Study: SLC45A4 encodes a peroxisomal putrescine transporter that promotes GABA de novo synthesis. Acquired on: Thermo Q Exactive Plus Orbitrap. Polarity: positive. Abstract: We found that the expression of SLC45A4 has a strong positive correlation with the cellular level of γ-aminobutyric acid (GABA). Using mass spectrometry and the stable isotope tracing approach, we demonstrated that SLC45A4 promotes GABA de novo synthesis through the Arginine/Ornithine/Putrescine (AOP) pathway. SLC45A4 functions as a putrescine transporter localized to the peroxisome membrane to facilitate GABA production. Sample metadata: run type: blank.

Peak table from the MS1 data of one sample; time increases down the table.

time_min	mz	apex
18.57	75.100	4.1e4
18.58	82.053	2.2e4
18.60	112.095	4.4e4
18.62	186.221	3.3e4
18.62	203.183	2.1e4
18.65	316.125	2.1e4
18.66	156.149	3.4e4
18.67	560.191	2.2e4
18.67	184.181	2.1e4
18.67	141.102	2.1e4
18.68	527.877	2.3e4
18.68	374.062	2.1e4
18.70	167.154	2.1e4
18.71	169.122	2.5e4
18.71	85.042	2.0e4
18.72	323.189	3.5e4
18.73	338.253	2.0e4
18.74	239.205	2.3e4
18.74	180.102	2.2e4
18.75	151.011	2.6e4
18.76	299.110	2.3e4
18.79	408.285	3.4e4
18.80	308.206	2.7e4
18.80	312.253	2.1e4
18.81	432.387	3.6e4
18.81	144.138	2.3e4
18.81	356.279	2.2e4
18.86	274.947	2.0e4
18.87	144.102	2.1e4
18.88	85.042	2.0e4
18.90	280.211	2.6e4
18.90	229.905	2.4e4
18.91	384.325	2.9e4
18.91	136.112	2.5e4
18.91	306.300	2.4e4
18.91	425.859	2.2e4
18.92	105.043	2.1e4
18.93	338.253	2.4e4
18.95	246.170	2.5e4
18.95	403.877	2.1e4
18.95	250.164	2.1e4
18.96	273.253	3.7e4
18.96	329.243	3.7e4
18.96	354.284	2.3e4
18.98	229.198	3.9e4
19.00	129.018	2.0e4
19.00	220.169	2.7e4
19.02	266.160	2.2e4
19.02	179.118	2.1e4
19.04	294.206	3.0e4
19.06	221.138	2.7e4
19.08	101.108	2.1e4
19.10	274.273	3.0e4
19.12	208.934	4.2e4
19.12	339.345	3.9e4
19.12	176.164	3.0e4
19.12	192.102	2.4e4
19.12	289.237	2.1e4
19.12	149.117	3.5e4
19.12	249.185	2.4e4
19.13	254.175	2.4e4
19.15	356.279	2.2e4
19.18	358.200	3.5e4
19.18	230.175	2.4e4
19.18	180.102	2.3e4
19.18	279.093	2.1e4
19.20	209.138	2.2e4
19.21	218.110	2.4e4
19.21	304.284	2.4e4
19.21	247.166	2.0e4
19.22	257.099	2.2e4
19.24	175.133	2.3e4
19.25	82.945	2.1e4
19.26	129.018	2.3e4
19.26	208.190	2.3e4
19.26	128.082	2.2e4
19.27	134.081	2.1e4
19.28	198.112	2.1e4
19.30	142.086	2.7e4
19.30	425.859	2.3e4
19.30	413.265	2.3e4
19.30	279.093	2.0e4
19.31	126.091	2.1e4
19.32	227.183	2.6e4
19.32	125.096	2.0e4
19.33	164.136	2.2e4
19.34	237.169	2.9e4
19.34	101.116	2.2e4
19.36	282.191	2.5e4
19.36	227.164	2.3e4
19.36	168.138	3.1e4
19.36	256.190	2.2e4
19.38	176.164	2.1e4
19.40	224.164	2.1e4
19.40	266.232	2.5e4
19.40	165.102	2.4e4
19.40	95.086	2.2e4
19.41	182.190	3.6e4
19.41	266.175	3.2e4
19.41	214.180	2.6e4
